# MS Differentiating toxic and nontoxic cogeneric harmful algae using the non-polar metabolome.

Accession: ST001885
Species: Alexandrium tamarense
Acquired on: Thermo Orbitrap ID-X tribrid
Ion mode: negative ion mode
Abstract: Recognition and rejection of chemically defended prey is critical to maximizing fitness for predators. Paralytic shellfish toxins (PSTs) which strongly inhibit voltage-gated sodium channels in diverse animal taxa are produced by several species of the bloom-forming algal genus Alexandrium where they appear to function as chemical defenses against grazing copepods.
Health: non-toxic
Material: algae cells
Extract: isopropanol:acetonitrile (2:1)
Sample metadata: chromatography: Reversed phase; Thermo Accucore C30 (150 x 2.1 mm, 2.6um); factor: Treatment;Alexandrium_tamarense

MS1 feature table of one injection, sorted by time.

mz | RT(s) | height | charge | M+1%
501.000 | 363 | 8.5e4 | - | -
401.005 | 363 | 8.4e4 | - | -
230.986 | 363 | 7.8e4 | - | -
986.541 | 364 | 1.9e5 | 1 | 73
355.019 | 364 | 1.5e5 | - | -
276.992 | 364 | 1.1e5 | - | -
254.987 | 364 | 8.2e4 | - | -
226.995 | 364 | 1.0e5 | - | -
273.017 | 364 | 9.9e4 | - | -
194.989 | 364 | 8.9e4 | - | -
1394.859 | 364 | 8.5e4 | 1 | 105
719.594 | 365 | 1.4e5 | - | -
749.499 | 366 | 9.5e4 | - | -
452.923 | 366 | 8.8e4 | - | -
283.001 | 366 | 8.8e4 | - | -
303.007 | 366 | 7.7e4 | - | -
1215.701 | 366 | 7.6e4 | 1 | 99
218.989 | 366 | 7.6e4 | - | -
566.551 | 367 | 2.5e5 | - | -
351.008 | 367 | 9.2e4 | - | -
655.496 | 367 | 8.3e4 | - | -
744.557 | 367 | 1.8e5 | - | -
706.541 | 367 | 1.5e5 | 1 | 49
681.512 | 367 | 1.4e5 | 1 | 38
776.564 | 367 | 1.3e5 | 1 | 46
808.570 | 367 | 1.1e5 | 1 | 54
794.554 | 367 | 9.5e4 | 1 | 48
1016.570 | 367 | 8.1e4 | - | -
858.567 | 367 | 7.9e4 | - | -
1170.089 | 368 | 3.0e5 | 1 | 73
712.551 | 368 | 1.8e5 | 1 | 57
730.541 | 368 | 1.0e5 | 1 | 57
751.535 | 368 | 7.9e4 | - | -
244.986 | 368 | 7.6e4 | - | -
638.553 | 369 | 4.8e5 | 1 | 34
566.551 | 369 | 2.7e5 | 1 | 51
762.548 | 369 | 2.3e5 | 1 | 54
1142.098 | 369 | 1.8e5 | 1 | 54
712.482 | 369 | 1.4e5 | 1 | 60
637.557 | 369 | 1.1e5 | - | -
641.552 | 369 | 1.1e5 | - | -
667.563 | 369 | 8.4e4 | - | -
1018.512 | 369 | 4.8e5 | 1 | 65
724.540 | 369 | 4.7e5 | 1 | 43
752.531 | 369 | 3.0e5 | 1 | 47
745.561 | 369 | 1.3e5 | - | -
826.561 | 369 | 1.3e5 | - | -
566.543 | 369 | 1.0e5 | 1 | 51
709.574 | 369 | 9.4e4 | - | -
1241.794 | 370 | 1.1e5 | 1 | 78
729.539 | 370 | 7.7e4 | - | -
1987.091 | 370 | 9.9e4 | - | -
678.548 | 370 | 9.6e4 | - | -
218.989 | 370 | 8.4e4 | - | -
1534.125 | 371 | 7.9e4 | 1 | 98
827.565 | 371 | 1.5e5 | 1 | 51
1431.879 | 371 | 1.4e5 | 1 | 114
1143.571 | 371 | 1.1e5 | 1 | 100
1121.698 | 371 | 9.4e4 | 1 | 64
696.578 | 371 | 8.5e4 | 1 | 56
723.535 | 372 | 4.8e5 | - | -
1001.543 | 372 | 3.6e5 | 1 | 87
1576.131 | 372 | 2.6e5 | 1 | 92
1028.561 | 372 | 2.4e5 | 1 | 71
173.435 | 372 | 1.5e5 | - | -
1045.699 | 372 | 1.3e5 | 1 | 78
1111.565 | 372 | 1.2e5 | 1 | 74
1215.534 | 372 | 1.1e5 | - | -
1225.575 | 372 | 1.0e5 | 1 | 80
1259.749 | 372 | 9.5e4 | 1 | 108
1334.751 | 372 | 8.7e4 | - | -
1331.849 | 372 | 8.2e4 | - | -
1147.546 | 372 | 3.1e5 | 1 | 71
1418.748 | 372 | 3.0e5 | 1 | 112
599.529 | 372 | 1.7e5 | - | -
1108.588 | 372 | 1.4e5 | 1 | 48
1123.554 | 372 | 1.4e5 | 1 | 75
1111.497 | 372 | 1.4e5 | 1 | 83
1207.584 | 372 | 1.3e5 | 1 | 46
1161.562 | 372 | 1.3e5 | 1 | 80
200.859 | 372 | 1.2e5 | - | -
1066.578 | 372 | 9.8e4 | 1 | 44
483.009 | 372 | 8.6e4 | - | -
318.982 | 372 | 8.2e4 | - | -
401.042 | 372 | 7.5e4 | - | -
927.550 | 373 | 3.5e5 | 1 | 71
677.545 | 373 | 2.7e5 | - | -
887.623 | 373 | 1.6e5 | 1 | 79
1265.672 | 373 | 1.1e5 | 1 | 97
810.556 | 373 | 8.3e4 | 2 | 77
1097.731 | 374 | 3.2e5 | 1 | 67
1057.613 | 374 | 1.1e5 | 1 | 73
232.985 | 374 | 7.5e4 | - | -
933.683 | 374 | 1.4e5 | - | -
1302.793 | 374 | 8.2e4 | - | -
1266.793 | 375 | 4.3e5 | 1 | 76
1848.082 | 375 | 2.3e5 | 1 | 139
1321.329 | 375 | 2.2e5 | 1 | 121
995.485 | 375 | 1.4e5 | 1 | 89
1003.507 | 375 | 1.0e5 | - | -
